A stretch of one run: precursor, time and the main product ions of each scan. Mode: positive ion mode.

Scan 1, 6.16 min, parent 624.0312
624.0323  3
622.0292  100
558.0187  3
540.0049  10
477.9891  4
455.9867  2
393.9711  2

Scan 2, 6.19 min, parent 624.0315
622.0293  100
558.0154  4
540.0064  12
477.9879  6
455.9874  3
413.9775  2
393.9712  2
331.9514  2

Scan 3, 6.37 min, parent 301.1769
299.2183  21
298.2163  100
228.1353  2
200.1047  3
198.0895  6
186.0896  7
184.0750  7
173.0808  17
172.0746  75
160.0724  11
159.0677  87
158.0586  5
145.0521  4
130.0644  2

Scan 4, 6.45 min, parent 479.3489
436.1471  5
402.0518  23
396.1498  6
381.2276  6
370.0751  9
359.1488  9
344.1373  5
323.2216  12
303.2135  10
296.2941  100
293.0428  6
269.0180  6
262.8366  6
249.9296  6
239.0724  5
218.9984  6
212.0931  5
205.0479  5
189.0716  6
170.9209  5
140.0655  11
117.9997  7

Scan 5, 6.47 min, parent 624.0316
624.0278  3
622.0286  100
558.0159  4
540.0059  12
477.9894  5
475.9924  2
455.9877  3
393.9706  2

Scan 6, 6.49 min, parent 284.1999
284.2018  74
269.0952  6
228.9757  6
219.1431  6
209.0752  6
198.0876  18
184.0747  100
181.0842  17
175.0636  7
172.0759  56
168.0808  28
159.0685  91
136.9068  7
130.0652  6
120.0425  13
99.0251  6
85.0996  6
84.0876  6
79.0523  8

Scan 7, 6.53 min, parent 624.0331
624.0350  2
622.0295  100
558.0184  3
540.0055  11
477.9881  4
475.9914  2
455.9868  2
393.9713  2

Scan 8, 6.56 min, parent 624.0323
622.0291  100
558.0154  4
540.0055  10
477.9890  3
393.9708  3

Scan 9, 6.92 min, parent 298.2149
298.2159  100
243.1560  2
228.1368  3
214.1239  5
198.0910  8
187.0939  2
185.0815  41
184.0744  73
172.0750  39
168.0793  12
159.0679  63
145.0530  2
130.0627  3

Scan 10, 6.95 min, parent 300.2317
300.2318  100
298.2161  26
212.1044  1
198.0896  3
184.0751  29
172.0746  27
168.0795  4
159.0673  47
158.0602  1
145.0569  1

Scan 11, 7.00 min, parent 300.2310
300.2317  100
298.2148  18
215.1002  2
198.0914  5
189.0501  2
184.0753  39
172.0745  27
168.0789  4
160.0695  7
159.0674  56
146.0662  3
144.0466  2
130.0669  2
121.0442  2
97.9985  2
83.0886  3

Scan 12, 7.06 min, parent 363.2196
361.2774  4
327.1920  4
324.3677  6
319.2086  4
303.2219  3
280.1349  3
243.1004  4
202.0249  4
195.0382  3
180.1451  4
171.0111  4
162.0993  3
159.0088  8
135.0052  5
132.0096  5
118.0015  3
109.1006  4
106.0032  11
105.0004  100
85.0997  8
73.0276  17

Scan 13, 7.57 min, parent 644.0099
644.0097  100
642.3708  2
641.3444  4
628.5879  2
625.5734  7
604.0281  2
542.1473  4
530.3061  2
523.9877  2
444.2038  2
373.2820  3
329.1868  3
316.1699  2
306.7051  2
277.1658  3
266.1547  2
225.1284  2
214.1776  2
166.0882  2
144.0770  2
133.0840  4
100.0745  2

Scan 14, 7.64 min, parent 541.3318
541.3344  100
409.9371  6
395.2757  32
371.1996  12
357.1854  8
324.9406  7
312.3216  7
298.2099  7
272.0759  7
257.8708  7
256.0867  7
252.8948  6
217.0068  7
211.1275  14
209.0775  7
199.8648  7
194.1926  6
187.0566  11
175.1324  7
168.8646  8
142.1524  7
103.0567  10

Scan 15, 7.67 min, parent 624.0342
624.0290  2
622.0290  100
558.0162  3
540.0051  12
477.9890  4
475.9933  3
455.9858  2
393.9699  3

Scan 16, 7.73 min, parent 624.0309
624.0332  2
622.0293  100
558.0134  4
540.0052  11
477.9886  4
475.9940  2
455.9884  3
413.9785  2
393.9685  2

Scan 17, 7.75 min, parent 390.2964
390.2962  100
370.2982  6
333.2018  5
316.7636  6
309.0144  6
289.2375  6
265.9390  6
253.1478  7
241.9957  5
226.0836  5
221.8923  5
201.8908  6
195.0739  6
174.0654  5
149.0249  12
120.0798  6
101.9460  4
71.0457  9

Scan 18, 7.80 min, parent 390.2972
390.2955  100
320.9915  6
293.1767  7
284.1541  5
271.2536  5
268.9639  5
251.0448  8
233.1970  5
225.0409  5
220.1765  6
203.0645  6
187.0276  5
173.9908  5
155.0663  4
149.0187  9
125.1377  6
97.9908  5
95.0842  18
80.9491  10

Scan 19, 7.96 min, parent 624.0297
624.0363  3
622.0285  100
558.0182  3
540.0056  11
477.9880  4
475.9906  2
455.9872  2
393.9709  2

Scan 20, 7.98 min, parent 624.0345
624.0300  2
622.0292  100
558.0167  4
540.0054  11
477.9901  4
475.9939  2
455.9870  3

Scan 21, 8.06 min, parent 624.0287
624.0333  3
622.0289  100
558.0166  4
540.0070  11
477.9894  5
475.9922  2
415.9703  2
393.9701  4
331.9521  2

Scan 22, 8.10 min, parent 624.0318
624.0325  2
622.0289  100
558.0162  4
540.0048  12
477.9873  5
475.9934  2
455.9889  2
393.9695  2

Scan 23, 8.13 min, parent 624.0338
624.0327  2
622.0287  100
558.0135  4
540.0042  13
477.9882  4
475.9920  3
393.9681  3
331.9539  3

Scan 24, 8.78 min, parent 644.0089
644.0136  25
642.4685  11
641.4249  7
625.5731  19
562.8655  9
408.2686  7
391.3061  14
376.3228  30
373.2971  22
345.9944  7
320.9658  7
300.7845  8
283.2584  10
228.1930  14
201.8640  7
159.1201  12
144.0768  9
123.0388  6
121.0117  100
107.9659  7
104.9811  12
74.0314  9

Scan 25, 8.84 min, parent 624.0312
624.0311  2
622.0286  100
558.0167  3
540.0054  12
477.9876  4
475.9928  3
415.9720  2
393.9715  2

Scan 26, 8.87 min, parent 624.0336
624.0327  3
622.0292  100
558.0148  3
540.0063  11
477.9878  4
475.9940  3
455.9859  2
393.9701  2

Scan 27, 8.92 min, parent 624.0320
624.0353  3
622.0291  100
558.0172  4
540.0053  15
477.9899  4
475.9944  3
455.9892  3
393.9715  3

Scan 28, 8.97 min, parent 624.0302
624.0294  2
622.0286  100
558.0162  3
540.0051  10
477.9899  4
475.9932  3
393.9694  2

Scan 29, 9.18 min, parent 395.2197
393.2935  18
362.2657  10
355.1938  8
354.2256  11
341.2675  8
335.1748  10
315.1644  35
314.1714  29
313.1684  100
311.1681  12
299.2411  7
296.2559  8
280.0903  7
215.0540  11
209.0821  8
198.9936  12
191.1838  7
187.0001  8
176.0085  8
160.9861  11
141.0200  10
114.0905  34

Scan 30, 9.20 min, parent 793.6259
408.3102  4
363.3058  3
362.3029  12
334.3068  3
294.1693  6
266.1725  21
251.1799  14
250.1776  94
249.1647  2
248.1615  8
236.1586  2
221.1745  100
206.1496  11
192.1343  8
178.1192  15
164.1034  6
150.0880  13
136.0732  6
122.0583  4
108.0400  4
94.0263  5
81.0173  7

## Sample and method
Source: Pseudomonas aeruginosa
Instrument: impact
Study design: Pseudomonas aeruginosa PAO1 was grown statically for 72 h in synthetic cystic fibrosis sputum medium (SCFM1) with or without 0.5% porcine gastric mucin. The study asks how mucin changes secondary metabolite production, including siderophores. Uninoculated medium controls and standard mixes were also run.
Run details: strain: PAO1; medium: SCFM1; time: 72 h
Study: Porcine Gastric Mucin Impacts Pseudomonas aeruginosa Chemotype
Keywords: mucin, porcine gastric mucin, artificial sputum medium, ASM
